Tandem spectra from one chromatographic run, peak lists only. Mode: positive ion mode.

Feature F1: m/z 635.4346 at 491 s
M/Z	height [%]
133.0860	10.2
177.1117	8.2
257.2463	4.3
301.2794	2.8
539.4109	10.5
540.4212	2.8
553.3025	3.5
556.4417	5.4
633.3428	4.6
635.4343	100.0

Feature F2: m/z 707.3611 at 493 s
M/Z	height [%]
587.4121	3.1
588.4072	1.6
605.4166	2.3
606.4227	2.9
607.4277	4.3
705.4077	1.8
707.3610	100.0

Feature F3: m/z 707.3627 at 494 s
M/Z	height [%]
587.4146	4.3
605.4136	2.4
606.4304	2.3
607.4307	2.9
608.4276	1.2
705.4278	1.2
707.3608	100.0

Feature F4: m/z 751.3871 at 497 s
M/Z	height [%]
133.0853	3.8
631.4363	2.7
649.4471	4.0
650.4547	3.9
651.4503	6.6
751.3851	100.0

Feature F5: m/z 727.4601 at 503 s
M/Z	height [%]
649.4401	3.3
727.4593	100.0

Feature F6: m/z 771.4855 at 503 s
M/Z	height [%]
770.4397	4.0
771.4863	100.0

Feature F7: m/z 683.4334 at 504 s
M/Z	height [%]
606.4140	2.5
683.4340	100.0

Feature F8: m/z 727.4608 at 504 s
M/Z	height [%]
641.3491	2.5
727.4612	100.0

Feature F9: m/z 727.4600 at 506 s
M/Z	height [%]
177.1120	2.2
727.4597	100.0

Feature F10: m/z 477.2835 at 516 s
M/Z	height [%]
161.0104	6.2
187.0257	4.8
189.0431	8.2
331.1959	4.4
399.3075	5.0
419.2794	7.6
475.3001	6.0
477.2817	100.0

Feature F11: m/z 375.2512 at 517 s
M/Z	height [%]
283.2617	11.1
284.2685	26.4
285.2689	8.3
373.3511	5.4
375.2511	100.0

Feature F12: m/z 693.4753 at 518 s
M/Z	height [%]
693.4745	100.0

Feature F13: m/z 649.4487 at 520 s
M/Z	height [%]
166.0869	0.8
649.4500	100.0

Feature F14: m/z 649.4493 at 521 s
M/Z	height [%]
133.0850	1.1
177.1109	0.8
649.4496	100.0

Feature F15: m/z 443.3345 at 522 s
M/Z	height [%]
283.2667	2.5
340.3534	2.4
384.3810	8.8
443.3343	100.0

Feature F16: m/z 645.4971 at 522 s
M/Z	height [%]
133.0852	100.0
177.1115	54.3
627.4653	25.7

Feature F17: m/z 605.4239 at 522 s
M/Z	height [%]
605.4232	100.0

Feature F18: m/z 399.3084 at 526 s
M/Z	height [%]
109.0961	3.2
190.1268	3.6
283.2628	4.5
284.2625	3.4
296.2961	4.6
296.3316	2.6
309.2777	50.2
310.2807	20.8
397.3679	2.8
399.3081	100.0

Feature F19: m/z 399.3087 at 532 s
M/Z	height [%]
283.2621	5.9
296.2963	3.5
309.2778	13.5
310.2810	5.7
311.2975	5.4
399.3086	100.0

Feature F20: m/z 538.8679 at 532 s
M/Z	height [%]
125.0931	3.0
133.0837	10.4
171.1010	3.2
177.1120	10.2
188.1031	4.1
215.1275	82.1
283.2637	100.0
284.2606	5.9
289.1646	4.9
340.3212	4.7

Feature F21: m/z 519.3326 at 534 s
M/Z	height [%]
133.0835	6.7
144.0737	5.1
162.9891	4.9
177.1131	4.7
289.1597	5.2
333.1922	4.0
359.2087	5.8
377.2125	5.6
517.3732	15.5
519.3328	100.0

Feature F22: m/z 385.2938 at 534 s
M/Z	height [%]
283.2616	7.7
297.2778	39.3
298.2857	6.0
324.3279	4.3
385.2925	100.0

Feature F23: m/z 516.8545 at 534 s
M/Z	height [%]
133.0846	62.5
144.0776	74.1
177.1112	100.0
187.1362	46.7
188.0998	52.2
188.1332	32.4
283.2628	83.4
289.1654	34.1
333.1868	37.1
377.2181	46.9

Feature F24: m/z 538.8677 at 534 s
M/Z	height [%]
133.0856	2.1
215.1281	80.9
283.2635	100.0
284.2677	2.3

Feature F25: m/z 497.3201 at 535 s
M/Z	height [%]
133.0851	7.7
144.0762	9.9
177.1114	7.3
255.2263	4.4
289.1643	4.7
333.1866	12.1
421.2378	4.8
427.2119	6.5
494.3105	3.9
497.3187	100.0

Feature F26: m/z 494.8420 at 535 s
M/Z	height [%]
133.0853	100.0
144.0756	62.9
177.1121	47.5
221.1398	33.7
227.2319	35.5
289.1593	49.3
333.1896	80.1
377.2083	39.5
399.2712	29.9
427.2103	35.3

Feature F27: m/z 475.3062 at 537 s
M/Z	height [%]
133.0841	7.2
144.0746	6.6
177.1135	4.3
188.1046	4.8
289.1613	4.4
333.1904	11.0
377.2128	9.7
419.2225	6.0
473.3469	18.4
475.3062	100.0

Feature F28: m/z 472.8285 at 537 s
M/Z	height [%]
133.0861	100.0
144.0745	47.6
166.0885	46.6
177.1120	76.6
289.1589	35.4
290.1689	31.9
333.1898	73.6
334.1980	37.9
377.2143	48.9
378.2154	26.2

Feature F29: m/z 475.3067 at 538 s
M/Z	height [%]
133.0857	13.3
177.1116	10.7
333.1873	5.9
377.2106	6.2
473.3459	17.5
475.3059	100.0

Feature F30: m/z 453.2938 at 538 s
M/Z	height [%]
133.0834	9.8
177.1132	7.4
333.1986	7.6
377.2137	8.9
437.2282	7.9
450.2914	6.4
450.7842	10.7
453.2936	100.0

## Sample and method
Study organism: Homo sapiens
Instrument: maXis
Material: child mattress dust
Health: asthma
Project: Mattress Dust
